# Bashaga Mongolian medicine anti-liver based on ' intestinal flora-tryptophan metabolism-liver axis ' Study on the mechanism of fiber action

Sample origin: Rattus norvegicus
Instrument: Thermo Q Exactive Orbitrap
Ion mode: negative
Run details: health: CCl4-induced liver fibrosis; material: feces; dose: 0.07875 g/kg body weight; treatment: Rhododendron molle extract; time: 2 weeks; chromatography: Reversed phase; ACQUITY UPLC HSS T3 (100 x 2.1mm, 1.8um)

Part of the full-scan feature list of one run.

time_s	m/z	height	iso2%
12	307.8559	2.4e5	-
14	152.8938	3.9e4	-
20	299.2591	7.4e4	-
25	368.7730	3.2e4	-
29	286.8966	1.3e5	-
29	351.7711	3.8e4	-
29	223.8265	3.2e4	-
31	393.7953	3.3e4	-
31	388.8001	2.9e4	-
33	285.8584	3.3e4	-
38	249.8925	8.6e4	-
38	178.8832	3.3e4	-
51	152.8940	5.0e4	-
53	222.8737	3.1e5	-
53	163.9278	1.3e5	-
53	245.9031	4.4e4	-
55	224.8707	2.9e5	-
55	337.8766	5.3e4	-
55	182.9185	4.9e4	-
59	102.9475	1.3e5	-
59	201.8472	8.8e4	-
61	190.9277	3.6e5	-
61	125.8720	3.5e5	-
61	207.9180	1.9e5	-
61	320.8862	1.3e5	-
61	324.8459	9.3e4	-
61	244.8966	5.9e4	-
64	197.8515	5.4e5	-
64	195.8545	4.1e5	-
66	241.8987	3.2e5	-
66	214.8794	2.8e5	-
66	132.8667	4.1e4	-
68	389.8866	5.1e5	-
68	136.8905	3.1e5	-
68	184.9026	3.0e5	-
68	165.9389	2.0e5	-
68	292.8962	2.0e5	-
68	224.9084	1.9e5	-
68	168.8861	1.9e5	-
68	323.9294	1.8e5	-
68	307.9245	1.8e5	-
68	182.9292	1.6e5	-
68	197.8891	1.5e5	-
68	294.8798	1.4e5	-
68	405.8638	1.3e5	-
68	294.8931	1.2e5	-
68	323.8990	1.2e5	-
68	136.9389	1.1e5	-
68	264.9632	1.0e5	-
68	247.8989	9.8e4	-
68	265.8773	9.3e4	-
68	280.9049	9.1e4	-
68	330.8336	9.0e4	-
68	231.9158	8.9e4	-
68	296.8776	8.4e4	-
68	231.9089	7.4e4	-
68	180.9181	6.9e4	-
68	317.9171	6.9e4	-
68	247.9110	5.4e4	-
70	276.9538	5.9e5	-
70	281.9175	5.7e5	-
70	390.9336	5.4e5	-
70	148.9487	5.0e5	-
70	298.8837	4.9e5	-
70	418.8905	4.2e5	-
70	270.9434	3.8e5	-
70	278.9151	3.7e5	-
70	131.9833	3.7e5	-
70	164.9340	3.5e5	-
70	322.9167	3.4e5	-
70	293.9441	3.1e5	-
70	316.8941	2.8e5	-
70	164.9629	2.8e5	-
70	458.8693	2.5e5	-
70	344.8890	2.4e5	-
70	321.8985	2.3e5	-
70	278.9074	2.1e5	-
70	384.9238	2.0e5	-
70	147.9727	1.9e5	-
70	236.9320	1.8e5	-
70	434.8669	1.6e5	-
70	443.9092	1.4e5	-
70	293.9043	1.3e5	-
70	310.9339	1.3e5	-
70	338.8889	1.3e5	-
70	256.9639	1.3e5	-
70	314.8613	1.1e5	-
70	228.9692	1.1e5	-
72	156.9619	3.4e5	-
72	272.9433	3.0e5	-
72	429.9175	2.2e5	-
72	420.9074	1.8e5	-
72	216.9686	1.4e5	-
72	200.9521	1.3e5	-
72	292.9296	1.3e5	-
72	280.9127	1.1e5	-
72	428.8412	9.8e4	-
72	186.9727	9.8e4	-
72	286.9206	9.5e4	-
72	142.9825	8.8e4	-
72	235.9356	5.9e4	-
72	102.9873	4.9e4	-
74	230.9085	3.0e5	-
74	276.9139	2.7e5	-
74	332.9381	1.5e5	-
74	153.8990	1.1e5	-
74	167.9361	8.7e4	-
74	170.8699	7.3e4	-
76	217.8651	5.1e5	-
76	127.8691	3.9e5	-
76	116.9197	3.8e5	-
76	373.0590	3.7e5	-
76	129.9352	3.3e5	-
76	100.9323	3.2e5	-
76	123.9008	2.9e5	-
76	227.8941	2.5e5	-
76	426.9320	2.4e5	-
76	457.8743	2.4e5	-
76	470.9040	2.3e5	-
76	150.9459	2.3e5	-
76	454.9268	2.0e5	-
76	342.9435	1.8e5	-
76	357.9368	1.8e5	-
76	113.9250	1.5e5	-
76	126.8798	1.5e5	-
76	232.9228	1.3e5	-
76	180.8988	1.3e5	-
76	276.0689	8.1e4	-
76	133.9225	7.2e4	-
76	358.9201	7.1e4	-
76	101.9324	6.1e4	-
76	306.9278	5.9e4	-
76	381.9278	5.8e4	-
76	308.9053	5.7e4	-
76	156.9075	5.6e4	-
76	177.9719	4.9e4	-
76	120.9537	2.9e4	-
78	243.9560	5.7e5	-
78	134.9868	5.0e5	-
78	173.9254	4.5e5	-
78	128.9584	4.4e5	-
78	411.8797	3.9e5	-
78	326.9023	3.8e5	-
78	248.9602	3.6e5	-
78	508.8698	3.6e5	-
78	395.9049	3.3e5	-
78	311.9437	3.3e5	-
78	264.9344	3.1e5	-
78	356.9233	2.8e5	-
78	327.9174	2.6e5	-
78	427.8547	2.4e5	-
78	343.8928	1.9e5	-
78	524.8462	1.6e5	-
78	216.9366	1.2e5	-
78	252.8908	1.2e5	-
78	162.9817	9.7e4	-
78	336.8522	9.4e4	-
78	145.0972	7.2e4	-
78	145.9226	3.3e4	-
81	190.9277	4.7e5	-
81	154.0613	1.7e5	-
81	258.9163	1.1e5	-
81	184.9152	8.6e4	-
81	291.0288	6.1e4	-
81	265.9505	5.8e4	-
81	162.8925	5.1e4	-
81	205.9151	4.5e4	-
81	159.8929	3.1e4	-
83	242.9439	9.5e4	-
83	201.9055	9.3e4	-
83	307.1513	8.9e4	-
83	209.1403	8.8e4	-
83	173.1036	6.3e4	-
85	239.9029	2.3e5	-
85	183.9125	2.0e5	-
85	162.9390	2.0e5	-
85	228.9597	1.4e5	-
85	390.1521	1.2e5	-
85	172.9572	9.5e4	-
85	154.9464	7.7e4	-
87	260.0347	5.4e5	-
87	118.0497	3.8e5	-
87	289.1406	3.8e5	-
87	241.0116	2.9e5	-
87	317.1466	1.9e5	-
87	164.9264	1.9e5	-
87	355.1182	1.7e5	-
87	229.8738	1.4e5	-
87	177.9023	1.4e5	-
87	145.0608	1.2e5	-
87	119.9458	1.1e5	-
87	181.8967	9.2e4	-
87	181.9167	8.5e4	-
87	325.1076	7.2e4	-
87	121.9429	6.3e4	-
87	166.9235	5.0e4	-
87	259.1201	4.9e4	-
87	260.9578	4.7e4	-
87	174.8863	4.7e4	-
87	217.9753	3.4e4	-
